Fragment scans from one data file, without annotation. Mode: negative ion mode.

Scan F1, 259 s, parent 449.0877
[449.088, 100]

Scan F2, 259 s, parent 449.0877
[202.079, 2]  [269.046, 2]  [269.176, 6]  [271.061, 3]  [449.088, 100]

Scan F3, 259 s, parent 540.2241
[540.224, 100]

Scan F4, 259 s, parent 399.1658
[399.166, 100]

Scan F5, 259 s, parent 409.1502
[409.150, 100]

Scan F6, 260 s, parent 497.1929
[497.193, 100]

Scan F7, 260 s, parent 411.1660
[411.166, 100]

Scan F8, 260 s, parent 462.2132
[462.213, 100]

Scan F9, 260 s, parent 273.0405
[202.079, 8]  [273.040, 100]

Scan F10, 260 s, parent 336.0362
[202.079, 16]  [273.040, 100]

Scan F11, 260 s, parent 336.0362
[202.079, 17]  [273.041, 100]

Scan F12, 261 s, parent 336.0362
[61.988, 100]  [202.079, 13]  [273.040, 25]

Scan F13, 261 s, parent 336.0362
[202.079, 19]  [273.040, 100]

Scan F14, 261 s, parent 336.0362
[202.079, 12]  [273.041, 100]

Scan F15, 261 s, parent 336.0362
[61.988, 100]  [202.079, 13]  [273.041, 24]

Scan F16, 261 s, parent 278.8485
[202.079, 8]  [278.849, 100]

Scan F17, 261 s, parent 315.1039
[315.104, 100]

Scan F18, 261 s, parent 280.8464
[80.917, 14]  [202.079, 3]  [280.847, 100]

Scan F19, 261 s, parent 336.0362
[61.988, 100]  [202.079, 8]  [273.041, 11]

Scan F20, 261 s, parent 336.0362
[202.079, 26]  [273.041, 100]

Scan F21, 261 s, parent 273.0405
[202.079, 5]  [273.041, 100]

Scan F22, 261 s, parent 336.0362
[202.079, 12]  [273.041, 100]

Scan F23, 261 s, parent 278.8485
[78.919, 8]  [278.849, 100]

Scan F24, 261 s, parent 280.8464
[80.917, 14]  [202.079, 15]  [280.847, 100]

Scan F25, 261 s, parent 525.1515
[525.151, 100]

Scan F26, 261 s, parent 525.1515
[190.088, 24]  [202.079, 12]  [466.139, 20]  [481.163, 16]  [525.153, 100]

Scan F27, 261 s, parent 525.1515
[190.087, 19]  [202.079, 20]  [466.138, 21]  [481.163, 16]  [525.151, 100]

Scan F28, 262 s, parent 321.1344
[321.134, 100]

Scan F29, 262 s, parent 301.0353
[301.035, 100]

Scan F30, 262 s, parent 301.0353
[301.035, 100]

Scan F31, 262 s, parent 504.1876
[61.988, 100]  [202.079, 8]  [504.185, 6]

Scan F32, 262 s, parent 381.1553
[381.155, 100]

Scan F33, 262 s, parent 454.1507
[454.151, 100]

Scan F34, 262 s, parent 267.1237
[267.125, 100]  [267.160, 13]

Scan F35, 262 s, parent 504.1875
[441.192, 100]  [442.195, 26]  [504.188, 52]

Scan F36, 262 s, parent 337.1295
[333.134, 77]  [337.129, 100]

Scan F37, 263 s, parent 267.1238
[260.132, 41]  [263.129, 42]  [267.124, 100]

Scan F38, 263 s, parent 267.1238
[57.035, 10]  [193.160, 12]  [267.124, 100]

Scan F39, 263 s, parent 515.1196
[515.120, 100]

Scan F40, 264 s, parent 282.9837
[282.984, 100]
